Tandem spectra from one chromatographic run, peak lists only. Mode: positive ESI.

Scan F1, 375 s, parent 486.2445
- [117.032,90]
- [124.074,95]
- [140.102,83]
- [145.027,117]
- [177.051,127]
- [177.109,88]
- [180.097,165]
- [182.076,103]
- [273.109,77]
- [273.210,176]
- [285.115,84]
- [329.141,227]
- [345.132,252]
- [346.139,301]
- [347.146,78]
- [361.165,791]
- [362.166,180]
- [363.166,86]
- [425.077,101]
- [426.227,119]
- [430.317,232]
- [486.244,999]

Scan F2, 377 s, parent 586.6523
- [133.082,370]
- [134.089,84]
- [144.072,91]
- [145.025,91]
- [166.084,94]
- [177.050,211]
- [177.105,190]
- [210.110,84]
- [297.114,288]
- [298.119,93]
- [344.163,124]
- [346.182,112]
- [360.193,157]
- [390.164,91]
- [404.181,204]
- [421.220,136]
- [462.189,543]
- [463.198,246]
- [464.201,999]
- [465.208,183]
- [584.974,149]
- [586.644,85]

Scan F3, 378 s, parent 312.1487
- [91.059,44]
- [103.052,73]
- [107.047,840]
- [119.082,58]
- [121.061,999]
- [122.065,92]
- [133.065,45]
- [135.012,43]
- [145.057,54]
- [147.076,235]
- [148.070,130]
- [149.053,125]
- [164.101,365]
- [165.106,56]
- [189.116,54]
- [194.037,46]
- [230.984,52]
- [252.088,45]
- [257.096,67]
- [284.069,43]
- [293.076,77]
- [312.144,105]

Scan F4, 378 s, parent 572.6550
- [102.065,703]
- [133.084,561]
- [144.074,291]
- [145.025,244]
- [166.085,272]
- [167.087,229]
- [177.048,999]
- [177.106,585]
- [181.045,203]
- [228.090,214]
- [233.063,224]
- [240.113,274]
- [243.116,214]
- [259.091,203]
- [265.156,240]
- [345.169,211]
- [391.110,229]
- [397.098,326]
- [425.072,321]
- [443.084,317]
- [461.101,216]
- [570.285,393]

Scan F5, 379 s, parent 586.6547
- [101.058,279]
- [133.084,449]
- [134.090,213]
- [142.087,249]
- [144.071,530]
- [146.089,235]
- [166.085,431]
- [177.046,485]
- [177.106,319]
- [191.061,217]
- [196.077,217]
- [297.115,512]
- [344.167,281]
- [404.179,537]
- [405.193,303]
- [419.198,210]
- [421.220,208]
- [462.187,795]
- [463.194,827]
- [464.204,999]
- [465.206,383]
- [466.220,213]

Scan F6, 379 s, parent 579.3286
- [102.067,520]
- [117.092,259]
- [124.078,389]
- [133.083,999]
- [144.074,296]
- [145.024,204]
- [155.096,360]
- [166.083,257]
- [177.049,919]
- [177.107,703]
- [180.095,210]
- [221.133,278]
- [300.174,251]
- [391.103,286]
- [392.102,214]
- [404.155,212]
- [422.229,426]
- [424.251,386]
- [425.242,208]
- [433.181,204]
- [455.258,269]
- [489.155,204]

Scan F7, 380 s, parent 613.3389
- [133.083,187]
- [135.061,59]
- [145.026,97]
- [155.089,73]
- [166.083,157]
- [177.048,123]
- [177.105,166]
- [180.097,999]
- [181.098,99]
- [254.159,60]
- [304.165,75]
- [305.172,87]
- [343.159,66]
- [361.165,75]
- [362.173,64]
- [391.101,73]
- [435.201,73]
- [455.148,101]
- [468.232,65]
- [471.253,59]
- [473.137,60]
- [611.290,60]

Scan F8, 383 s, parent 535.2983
- [124.075,98]
- [129.102,95]
- [133.082,120]
- [134.914,107]
- [144.074,93]
- [145.024,131]
- [148.114,89]
- [175.089,98]
- [177.049,315]
- [180.099,153]
- [182.052,89]
- [221.136,181]
- [229.143,99]
- [246.073,91]
- [299.138,134]
- [376.201,96]
- [437.227,91]
- [496.062,122]
- [517.880,91]
- [533.329,93]
- [533.363,104]
- [535.297,999]

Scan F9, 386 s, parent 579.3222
- [114.059,47]
- [131.061,50]
- [133.082,73]
- [149.055,64]
- [168.099,48]
- [175.101,48]
- [177.051,125]
- [177.107,115]
- [182.052,60]
- [182.078,78]
- [221.136,97]
- [249.091,67]
- [257.162,67]
- [284.131,69]
- [342.862,47]
- [351.067,50]
- [391.103,52]
- [421.277,48]
- [466.496,57]
- [469.226,48]
- [539.233,47]
- [579.320,999]

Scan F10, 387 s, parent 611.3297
- [102.066,75]
- [108.078,142]
- [124.079,107]
- [126.090,75]
- [133.083,126]
- [144.074,96]
- [150.088,368]
- [151.090,72]
- [166.084,102]
- [168.098,999]
- [169.099,152]
- [177.050,100]
- [180.097,169]
- [275.167,742]
- [276.171,138]
- [293.180,842]
- [294.181,98]
- [361.170,74]
- [368.240,72]
- [392.100,89]
- [466.201,80]
- [611.334,81]

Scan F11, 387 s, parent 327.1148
- [117.031,475]
- [137.059,349]
- [143.044,145]
- [145.026,603]
- [146.028,139]
- [149.056,453]
- [151.036,173]
- [175.070,186]
- [177.052,999]
- [188.040,103]
- [203.064,445]
- [204.065,106]
- [207.075,178]
- [235.072,101]
- [253.079,139]
- [257.100,118]
- [266.081,147]
- [268.094,107]
- [269.074,132]
- [277.087,157]
- [283.094,138]
- [295.092,103]

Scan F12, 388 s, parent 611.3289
- [108.080,130]
- [133.082,54]
- [148.073,58]
- [150.086,352]
- [166.083,99]
- [168.098,999]
- [169.102,91]
- [177.048,55]
- [177.110,67]
- [180.099,115]
- [233.161,92]
- [275.170,465]
- [276.173,166]
- [277.172,60]
- [293.179,833]
- [294.182,193]
- [317.105,132]
- [318.107,50]
- [353.182,51]
- [484.237,54]
- [609.310,45]
- [611.337,57]

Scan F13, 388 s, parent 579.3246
- [102.064,157]
- [124.084,161]
- [149.082,157]
- [166.085,740]
- [168.099,254]
- [177.049,232]
- [177.109,187]
- [180.102,195]
- [184.069,165]
- [193.100,179]
- [209.125,193]
- [218.090,159]
- [221.136,293]
- [227.069,165]
- [257.159,307]
- [273.126,161]
- [278.072,175]
- [295.123,236]
- [375.188,159]
- [414.156,163]
- [438.175,208]
- [579.320,999]

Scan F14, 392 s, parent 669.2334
- [133.086,140]
- [145.027,308]
- [146.026,105]
- [177.051,999]
- [178.054,117]
- [180.095,196]
- [188.097,108]
- [209.118,99]
- [255.106,377]
- [256.107,134]
- [285.104,232]
- [301.114,203]
- [302.118,132]
- [308.085,136]
- [391.108,156]
- [392.157,109]
- [457.147,107]
- [458.153,101]
- [482.218,112]
- [497.228,105]
- [546.179,102]
- [667.377,636]

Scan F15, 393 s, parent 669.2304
- [102.065,134]
- [145.027,242]
- [177.052,806]
- [177.107,119]
- [178.057,105]
- [203.118,101]
- [223.064,100]
- [229.125,107]
- [255.111,395]
- [255.144,112]
- [257.138,92]
- [270.118,110]
- [283.103,87]
- [285.110,141]
- [301.114,429]
- [328.117,88]
- [361.108,148]
- [369.126,102]
- [391.107,91]
- [423.167,87]
- [547.133,99]
- [667.377,999]

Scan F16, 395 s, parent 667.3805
- [102.068,127]
- [144.075,254]
- [145.027,262]
- [155.098,119]
- [166.090,116]
- [177.052,999]
- [178.055,173]
- [221.131,185]
- [244.109,143]
- [255.111,311]
- [283.099,190]
- [301.116,319]
- [356.113,133]
- [367.169,197]
- [381.102,120]
- [391.108,198]
- [475.179,151]
- [537.284,220]
- [540.001,141]
- [614.286,144]
- [651.230,138]
- [667.381,577]

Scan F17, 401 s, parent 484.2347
- [124.080,82]
- [134.066,81]
- [149.131,105]
- [152.069,88]
- [159.117,97]
- [177.109,132]
- [207.057,93]
- [259.078,81]
- [271.139,173]
- [293.076,85]
- [299.127,178]
- [300.130,81]
- [331.161,370]
- [332.165,199]
- [335.182,85]
- [359.153,999]
- [360.156,522]
- [360.210,82]
- [361.153,99]
- [369.177,85]
- [385.024,78]
- [443.092,89]

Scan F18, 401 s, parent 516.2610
- [124.075,189]
- [133.082,186]
- [137.058,191]
- [145.026,225]
- [146.093,230]
- [152.103,290]
- [153.105,180]
- [177.055,472]
- [177.110,180]
- [221.136,212]
- [273.117,191]
- [287.139,205]
- [321.118,177]
- [345.135,999]
- [346.141,292]
- [359.151,599]
- [360.151,295]
- [437.233,180]
- [469.217,219]
- [484.232,546]
- [485.240,345]
- [514.199,182]

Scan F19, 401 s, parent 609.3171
- [133.084,447]
- [144.078,243]
- [146.094,159]
- [150.091,198]
- [166.085,155]
- [168.100,263]
- [177.051,412]
- [177.108,203]
- [196.088,160]
- [210.111,276]
- [273.146,180]
- [275.173,167]
- [287.138,157]
- [301.149,319]
- [317.114,341]
- [331.155,212]
- [343.158,156]
- [346.143,186]
- [375.197,153]
- [466.218,157]
- [484.234,999]
- [485.232,353]

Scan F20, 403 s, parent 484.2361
- [133.084,127]
- [177.053,242]
- [180.101,157]
- [184.070,151]
- [189.078,153]
- [221.135,127]
- [256.118,225]
- [257.125,177]
- [258.135,572]
- [270.135,183]
- [272.149,247]
- [300.145,394]
- [301.149,140]
- [331.161,420]
- [331.216,156]
- [359.152,796]
- [360.157,381]
- [378.129,136]
- [404.186,210]
- [422.150,141]
- [446.143,136]
- [482.168,999]

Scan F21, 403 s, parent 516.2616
- [133.081,230]
- [139.051,194]
- [149.057,264]
- [152.101,178]
- [153.109,235]
- [175.945,157]
- [177.049,333]
- [177.109,142]
- [199.098,150]
- [211.147,144]
- [213.127,146]
- [219.097,144]
- [273.125,150]
- [332.162,169]
- [345.137,999]
- [346.142,450]
- [346.202,244]
- [359.154,668]
- [371.021,167]
- [424.222,164]
- [484.235,823]
- [485.239,240]

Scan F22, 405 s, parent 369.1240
- [117.031,247]
- [118.037,25]
- [132.010,79]
- [136.050,36]
- [137.059,40]
- [145.025,718]
- [146.028,82]
- [149.056,142]
- [151.072,47]
- [161.055,95]
- [163.038,26]
- [177.050,999]
- [178.053,53]
- [186.062,26]
- [192.031,24]
- [193.058,26]
- [205.007,23]
- [225.083,40]
- [245.151,22]
- [253.082,59]
- [285.104,64]
- [308.163,29]

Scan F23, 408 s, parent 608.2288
- [121.065,66]
- [133.064,30]
- [147.080,71]
- [149.058,66]
- [177.109,35]
- [203.037,36]
- [221.048,26]
- [295.131,112]
- [296.139,32]
- [314.104,88]
- [317.113,999]
- [318.115,102]
- [318.149,28]
- [331.162,61]
- [333.075,53]
- [335.093,31]
- [351.088,120]
- [353.101,31]
- [369.097,27]
- [484.239,240]
- [485.246,89]
- [486.260,31]

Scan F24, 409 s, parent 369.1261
- [117.031,155]
- [118.036,33]
- [132.008,32]
- [133.066,32]
- [135.042,26]
- [136.049,34]
- [137.055,24]
- [145.026,636]
- [146.029,114]
- [149.056,78]
- [151.072,36]
- [161.056,77]
- [162.059,26]
- [177.052,999]
- [178.054,154]
- [203.064,24]
- [221.050,33]
- [225.085,36]
- [253.082,77]
- [255.088,24]
- [285.104,53]
- [308.163,34]

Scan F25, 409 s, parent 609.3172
- [121.062,27]
- [133.063,27]
- [133.085,41]
- [147.078,42]
- [149.057,45]
- [177.050,24]
- [295.126,58]
- [296.134,28]
- [301.150,24]
- [314.101,47]
- [317.108,999]
- [318.113,163]
- [319.123,79]
- [331.156,27]
- [333.073,44]
- [335.085,30]
- [351.082,32]
- [353.090,36]
- [369.093,29]
- [484.236,161]
- [485.237,37]
- [609.313,31]

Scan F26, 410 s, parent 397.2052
- [105.069,103]
- [133.064,148]
- [134.069,112]
- [159.123,159]
- [161.088,100]
- [164.063,156]
- [166.082,127]
- [190.084,136]
- [196.116,110]
- [197.130,94]
- [198.087,118]
- [212.127,98]
- [213.108,149]
- [272.125,999]
- [273.130,118]
- [282.052,98]
- [289.151,133]
- [295.143,96]
- [301.095,121]
- [324.225,96]
- [349.048,136]
- [350.052,102]

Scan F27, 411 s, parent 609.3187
- [121.064,30]
- [124.079,39]
- [131.057,23]
- [133.062,25]
- [133.085,61]
- [149.056,46]
- [166.084,29]
- [177.050,24]
- [177.107,27]
- [295.126,45]
- [315.103,23]
- [317.109,999]
- [318.110,133]
- [319.126,59]
- [331.162,33]
- [335.102,21]
- [351.083,66]
- [353.097,21]
- [369.093,35]
- [484.234,101]
- [485.238,42]

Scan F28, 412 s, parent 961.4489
- [137.053,189]
- [177.052,999]
- [411.148,310]
- [492.247,275]
- [499.220,252]
- [499.227,296]
- [518.229,178]
- [536.225,165]
- [537.233,159]
- [543.201,326]
- [560.267,257]
- [609.361,215]
- [617.324,158]
- [624.302,159]
- [650.310,153]
- [668.289,187]
- [694.282,168]
- [786.406,191]
- [818.356,529]
- [819.360,398]
- [943.438,169]
- [961.458,512]

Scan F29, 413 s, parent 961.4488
- [145.028,192]
- [177.053,999]
- [367.157,139]
- [411.151,339]
- [492.241,284]
- [510.253,288]
- [536.233,352]
- [537.238,137]
- [543.211,218]
- [624.300,285]
- [625.305,142]
- [635.328,142]
- [642.313,151]
- [643.313,130]
- [668.289,153]
- [686.298,267]
- [785.408,388]
- [786.416,210]
- [818.355,859]
- [819.361,402]
- [820.367,205]
- [961.445,624]

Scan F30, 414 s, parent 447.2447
- [97.049,44]
- [117.035,73]
- [145.028,358]
- [145.098,50]
- [147.117,46]
- [149.058,54]
- [176.072,49]
- [177.053,999]
- [178.053,119]
- [179.061,56]
- [183.065,49]
- [187.104,43]
- [203.035,47]
- [239.055,49]
- [271.196,71]
- [288.157,46]
- [302.165,50]
- [309.254,46]
- [337.253,42]
- [351.089,67]
- [373.274,42]
- [410.343,43]

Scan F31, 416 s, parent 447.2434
- [125.084,72]
- [133.064,135]
- [134.098,75]
- [145.028,467]
- [146.032,97]
- [147.116,86]
- [149.059,99]
- [152.108,71]
- [159.120,78]
- [177.053,999]
- [178.055,218]
- [198.841,75]
- [205.121,86]
- [219.084,98]
- [237.100,84]
- [271.200,166]
- [278.130,75]
- [289.058,73]
- [309.251,167]
- [310.257,118]
- [327.265,98]
- [355.260,96]

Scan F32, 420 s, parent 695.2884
- [102.068,24]
- [145.023,21]
- [146.093,24]
- [148.072,279]
- [149.074,32]
- [166.082,28]
- [177.054,22]
- [177.109,30]
- [180.100,126]
- [181.103,48]
- [202.082,999]
- [203.086,104]
- [283.172,59]
- [325.151,31]
- [327.164,440]
- [328.166,91]
- [391.112,49]
- [443.099,38]
- [461.105,29]
- [586.165,49]
- [587.182,32]

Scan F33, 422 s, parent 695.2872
- [93.074,31]
- [102.068,33]
- [124.079,46]
- [146.093,44]
- [148.072,278]
- [159.095,30]
- [177.056,78]
- [180.099,64]
- [202.082,999]
- [203.084,151]
- [214.116,34]
- [218.049,35]
- [325.148,32]
- [327.164,359]
- [328.169,129]
- [391.113,49]
- [425.076,32]
- [556.131,32]
- [586.182,33]
- [592.289,31]
- [621.328,34]
- [692.396,38]

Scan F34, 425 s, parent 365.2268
- [117.033,236]
- [134.034,161]
- [143.080,141]
- [145.030,571]
- [149.060,249]
- [161.063,373]
- [177.054,999]
- [187.023,137]
- [195.125,137]
- [222.060,167]
- [237.096,139]
- [270.241,375]
- [271.240,465]
- [271.313,155]
- [275.217,137]
- [285.106,179]
- [296.120,149]
- [305.150,220]
- [349.168,139]
- [363.217,145]
- [363.306,436]
- [365.227,332]

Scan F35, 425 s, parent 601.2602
- [124.080,131]
- [169.101,91]
- [174.126,74]
- [177.053,131]
- [177.108,99]
- [180.099,168]
- [233.106,79]
- [244.138,78]
- [275.171,83]
- [284.127,75]
- [285.122,195]
- [286.125,94]
- [295.126,81]
- [297.121,95]
- [299.137,999]
- [300.142,257]
- [303.063,85]
- [303.122,150]
- [308.145,75]
- [331.110,87]
- [400.901,74]
- [567.743,77]

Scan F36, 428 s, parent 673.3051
- [120.081,25]
- [138.091,22]
- [166.085,21]
- [177.052,37]
- [177.108,37]
- [180.101,999]
- [181.105,150]
- [245.163,24]
- [305.183,151]
- [306.184,39]
- [312.151,26]

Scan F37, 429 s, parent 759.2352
- [137.057,44]
- [141.061,37]
- [145.033,104]
- [177.053,92]
- [177.112,38]
- [180.095,58]
- [181.093,40]
- [199.130,38]
- [220.097,40]
- [245.077,52]
- [245.151,44]
- [284.115,37]
- [285.010,37]
- [365.151,41]
- [385.193,45]
- [391.110,999]
- [392.114,263]
- [393.111,71]
- [395.190,37]
- [455.946,37]
- [543.251,41]
- [627.249,37]

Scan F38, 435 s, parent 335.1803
- [93.073,119]
- [107.085,118]
- [114.097,130]
- [133.094,112]
- [134.105,118]
- [136.928,130]
- [151.117,132]
- [159.120,163]
- [164.141,136]
- [199.930,116]
- [201.869,127]
- [204.007,121]
- [207.093,114]
- [209.091,123]
- [218.152,125]
- [219.099,127]
- [229.135,121]
- [230.122,114]
- [243.105,136]
- [254.866,114]
- [273.186,116]
- [335.178,999]

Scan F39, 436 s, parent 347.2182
- [117.033,208]
- [144.042,183]
- [145.027,349]
- [146.058,639]
- [147.056,305]
- [149.095,197]
- [160.063,232]
- [161.071,298]
- [162.051,363]
- [177.053,303]
- [185.075,215]
- [188.087,192]
- [200.091,190]
- [206.067,250]
- [216.068,309]
- [219.075,210]
- [230.183,177]
- [284.198,831]
- [285.195,999]
- [286.193,248]
- [287.189,194]
- [347.222,407]

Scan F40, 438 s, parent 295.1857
- [93.071,172]
- [97.991,188]
- [105.068,280]
- [107.051,543]
- [116.001,181]
- [119.836,174]
- [121.062,522]
- [131.083,259]
- [137.061,999]
- [141.006,172]
- [147.078,188]
- [147.113,235]
- [149.061,336]
- [150.870,160]
- [165.090,263]
- [166.090,179]
- [173.058,200]
- [176.120,167]
- [179.068,193]
- [187.096,162]
- [230.051,160]
- [241.876,160]

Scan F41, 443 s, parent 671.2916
- [145.030,62]
- [151.043,71]
- [177.053,185]
- [178.057,60]
- [180.100,63]
- [246.074,999]
- [247.077,173]
- [264.084,57]
- [285.108,64]
- [299.136,377]
- [300.141,161]
- [301.151,563]
- [302.152,151]
- [305.182,56]
- [379.122,50]
- [396.140,365]
- [397.141,93]
- [422.152,55]
- [528.195,92]
- [529.197,99]
- [546.210,103]
- [547.207,57]

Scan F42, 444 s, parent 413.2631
- [113.116,166]
- [120.013,137]
- [145.029,221]
- [160.089,135]
- [176.984,143]
- [177.055,210]
- [177.127,130]
- [229.153,154]
- [259.142,151]
- [262.996,128]
- [288.126,162]
- [290.202,149]
- [295.197,181]
- [299.052,135]
- [301.957,145]
- [321.210,133]
- [333.150,128]
- [343.280,164]
- [346.158,137]
- [355.196,141]
- [411.355,215]
- [413.263,999]

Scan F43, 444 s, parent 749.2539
- [137.056,195]
- [145.027,146]
- [146.030,68]
- [177.054,999]
- [178.059,150]
- [179.022,76]
- [189.048,93]
- [257.079,159]
- [257.146,77]
- [259.096,104]
- [299.143,169]
- [354.283,77]
- [356.226,68]
- [357.184,73]
- [381.130,83]
- [406.099,79]
- [408.176,80]
- [413.260,71]
- [418.030,75]
- [463.704,77]
- [653.673,90]
- [734.527,72]

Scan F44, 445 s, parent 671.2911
- [126.091,27]
- [145.027,36]
- [151.038,36]
- [177.053,200]
- [180.100,37]
- [246.073,999]
- [247.077,141]
- [248.088,92]
- [264.084,133]
- [283.096,36]
- [285.112,38]
- [299.136,79]
- [300.140,52]
- [301.151,206]
- [302.153,40]
- [354.130,49]
- [396.140,309]
- [397.143,93]
- [528.197,77]
- [529.199,49]
- [546.209,109]
- [547.212,55]

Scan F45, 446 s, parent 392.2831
- [105.070,212]
- [107.085,271]
- [121.101,239]
- [145.102,355]
- [147.116,289]
- [159.114,333]
- [161.131,225]
- [185.131,221]
- [187.146,216]
- [199.147,222]
- [201.162,505]
- [213.163,216]
- [215.178,999]
- [216.180,278]
- [261.181,205]
- [309.255,374]
- [319.239,225]
- [327.265,747]
- [328.267,320]
- [337.246,239]
- [355.257,507]
- [356.261,255]

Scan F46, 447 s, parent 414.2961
- [121.110,594]
- [125.093,663]
- [135.077,577]
- [136.972,568]
- [142.005,577]
- [150.994,620]
- [153.075,560]
- [158.967,784]
- [159.119,663]
- [168.030,603]
- [177.053,999]
- [189.018,568]
- [201.157,551]
- [203.184,921]
- [225.079,551]
- [232.142,560]
- [233.009,560]
- [249.038,896]
- [311.239,586]
- [315.249,612]
- [343.279,568]
- [363.667,560]

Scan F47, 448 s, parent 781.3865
- [47.920,121]
- [124.088,87]
- [169.080,91]
- [177.055,211]
- [178.056,117]
- [203.082,93]
- [231.097,95]
- [234.044,98]
- [321.166,106]
- [341.103,96]
- [391.109,999]
- [392.115,277]
- [393.116,98]
- [411.240,95]
- [413.261,420]
- [414.264,212]
- [464.184,103]
- [521.004,89]
- [553.145,90]
- [563.284,85]
- [686.857,105]
- [749.922,83]

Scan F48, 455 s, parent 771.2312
- [145.026,148]
- [150.107,73]
- [177.053,480]
- [178.058,112]
- [249.063,79]
- [257.072,117]
- [275.183,74]
- [383.135,84]
- [391.101,87]
- [393.116,98]
- [403.111,997]
- [404.114,197]
- [405.117,109]
- [405.226,103]
- [413.270,83]
- [429.259,82]
- [443.097,121]
- [457.317,109]
- [473.119,83]
- [526.735,78]
- [611.144,84]
- [771.235,999]

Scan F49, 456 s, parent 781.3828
- [96.053,34]
- [177.052,170]
- [178.056,41]
- [180.099,37]
- [243.062,51]
- [285.105,42]
- [287.050,38]
- [303.173,80]
- [315.104,37]
- [343.084,39]
- [355.274,38]
- [389.273,46]
- [391.110,999]
- [392.112,365]
- [393.119,36]
- [404.076,34]
- [406.086,37]
- [413.261,467]
- [414.265,94]
- [415.269,64]
- [415.367,34]
- [578.184,37]

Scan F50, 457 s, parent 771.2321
- [101.946,97]
- [120.080,127]
- [145.030,174]
- [153.132,96]
- [176.048,106]
- [177.052,535]
- [231.063,108]
- [259.094,111]
- [285.110,118]
- [333.198,96]
- [335.120,94]
- [346.132,118]
- [357.965,97]
- [381.127,101]
- [403.112,679]
- [403.247,130]
- [404.113,249]
- [487.124,142]
- [505.257,93]
- [521.779,85]
- [526.311,91]
- [771.230,999]

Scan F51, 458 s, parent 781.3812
- [125.037,47]
- [144.075,45]
- [145.026,160]
- [153.124,47]
- [177.053,78]
- [188.109,44]
- [225.040,46]
- [243.057,46]
- [273.064,51]
- [279.776,44]
- [379.657,45]
- [391.111,999]
- [392.117,129]
- [393.112,103]
- [401.059,45]
- [413.261,402]
- [414.264,160]
- [415.273,61]
- [416.288,53]
- [425.766,47]
- [437.189,55]
- [508.050,44]

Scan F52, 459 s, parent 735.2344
- [117.034,108]
- [130.088,68]
- [133.128,69]
- [145.026,401]
- [155.087,68]
- [171.138,133]
- [177.053,999]
- [178.055,261]
- [219.061,77]
- [243.058,102]
- [285.108,108]
- [299.140,82]
- [307.094,87]
- [309.110,67]
- [353.105,68]
- [365.256,198]
- [391.101,149]
- [409.108,76]
- [437.201,80]
- [460.272,71]
- [463.313,69]
- [733.320,78]

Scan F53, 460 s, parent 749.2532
- [137.056,51]
- [145.027,192]
- [177.052,999]
- [178.057,144]
- [180.100,59]
- [216.071,65]
- [231.063,85]
- [232.062,55]
- [257.075,191]
- [257.103,91]
- [259.092,76]
- [285.110,89]
- [287.087,256]
- [297.072,52]
- [299.133,68]
- [339.121,135]
- [381.127,78]
- [391.111,72]
- [393.119,72]
- [411.139,57]
- [437.195,134]
- [438.188,58]

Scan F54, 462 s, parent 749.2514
- [145.025,211]
- [151.035,60]
- [177.053,999]
- [178.056,69]
- [215.067,114]
- [231.063,74]
- [232.070,63]
- [250.102,97]
- [257.077,152]
- [259.096,95]
- [287.090,174]
- [305.184,65]
- [320.188,71]
- [339.117,105]
- [363.209,63]
- [369.142,89]
- [373.232,65]
- [381.124,128]
- [391.113,123]
- [437.187,739]
- [438.190,325]
- [541.158,80]

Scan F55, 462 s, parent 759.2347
- [102.066,28]
- [155.068,43]
- [170.113,31]
- [172.107,31]
- [177.054,131]
- [182.081,29]
- [201.199,32]
- [212.073,28]
- [289.061,28]
- [301.145,35]
- [323.169,39]
- [347.253,29]
- [391.112,999]
- [391.216,27]
- [392.112,198]
- [393.114,45]
- [397.092,46]
- [434.697,28]
- [437.184,100]
- [438.182,28]
- [538.322,27]
- [547.317,33]

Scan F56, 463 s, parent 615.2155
- [117.034,32]
- [137.059,28]
- [145.027,269]
- [146.030,28]
- [149.059,21]
- [151.072,21]
- [161.055,22]
- [177.052,999]
- [178.056,110]
- [179.058,25]
- [229.081,26]
- [231.062,59]
- [245.074,30]
- [253.085,21]
- [257.076,58]
- [259.094,81]
- [285.112,24]
- [306.142,25]
- [324.156,27]
- [363.116,29]
- [369.128,31]
- [472.209,34]

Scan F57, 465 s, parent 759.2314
- [122.035,29]
- [133.105,26]
- [139.033,26]
- [165.112,27]
- [177.053,105]
- [204.088,30]
- [299.130,35]
- [321.216,29]
- [325.215,27]
- [351.183,27]
- [369.130,27]
- [391.111,999]
- [392.111,223]
- [393.108,65]
- [432.167,31]
- [437.182,42]
- [475.166,36]
- [491.276,27]
- [576.336,30]
- [586.198,44]
- [590.253,27]
- [757.343,32]

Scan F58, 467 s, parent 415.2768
- [105.068,178]
- [107.085,272]
- [119.084,999]
- [120.087,293]
- [121.099,248]
- [133.099,275]
- [145.099,194]
- [147.113,346]
- [161.131,431]
- [162.138,178]
- [175.147,304]
- [181.126,173]
- [187.148,267]
- [189.158,283]
- [215.176,235]
- [221.155,234]
- [261.182,199]
- [313.198,186]
- [357.270,744]
- [358.275,383]
- [413.261,570]
- [415.276,632]

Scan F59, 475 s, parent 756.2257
- [145.027,88]
- [151.038,68]
- [151.075,67]
- [161.058,60]
- [175.072,125]
- [177.053,827]
- [178.057,105]
- [219.063,82]
- [245.079,217]
- [253.082,51]
- [285.109,498]
- [286.111,50]
- [287.112,58]
- [369.128,639]
- [370.131,161]
- [388.104,118]
- [391.110,999]
- [392.113,116]
- [397.109,226]
- [425.081,62]
- [443.094,51]
- [572.669,61]

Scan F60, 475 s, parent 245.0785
- [103.048,167]
- [116.061,187]
- [117.069,170]
- [119.039,165]
- [145.028,436]
- [146.036,293]
- [147.042,330]
- [149.057,322]
- [150.060,192]
- [152.012,172]
- [161.058,999]
- [161.089,219]
- [165.036,202]
- [170.110,192]
- [173.998,244]
- [175.073,241]
- [177.050,234]
- [179.022,197]
- [188.013,320]
- [189.020,231]
- [234.013,170]
- [235.996,197]

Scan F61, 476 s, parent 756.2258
- [145.027,99]
- [151.073,99]
- [161.058,54]
- [175.075,132]
- [177.053,840]
- [178.056,112]
- [245.081,148]
- [285.108,328]
- [286.115,72]
- [287.110,63]
- [369.129,472]
- [370.132,136]
- [388.101,199]
- [391.109,999]
- [392.118,159]
- [397.109,215]
- [407.079,58]
- [407.101,55]
- [443.096,76]
- [461.111,74]
- [572.659,79]
- [599.158,55]

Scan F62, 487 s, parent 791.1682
- [144.050,128]
- [155.066,126]
- [176.994,96]
- [177.052,209]
- [377.221,172]
- [379.239,102]
- [391.117,106]
- [406.031,103]
- [411.149,100]
- [425.043,108]
- [437.188,999]
- [438.191,282]
- [441.058,100]
- [453.151,142]
- [458.062,171]
- [459.063,239]
- [584.054,96]
- [599.094,293]
- [615.129,107]
- [641.098,170]
- [776.200,105]
- [791.167,400]

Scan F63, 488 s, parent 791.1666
- [136.077,117]
- [143.046,131]
- [177.055,317]
- [251.064,93]
- [369.135,103]
- [373.198,112]
- [379.242,212]
- [388.129,99]
- [425.048,111]
- [426.059,109]
- [426.270,94]
- [437.187,999]
- [438.190,291]
- [438.290,105]
- [458.064,97]
- [459.067,112]
- [565.073,108]
- [599.089,174]
- [600.102,103]
- [601.096,97]
- [789.160,97]
- [791.165,376]

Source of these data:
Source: Homo sapiens
Acquired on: maXis
Study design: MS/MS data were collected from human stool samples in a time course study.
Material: stool
Method: maXis instrument, MS/MS
Project: Human Stool Study from Human Stool
Tags: Human, Time Course, Stool
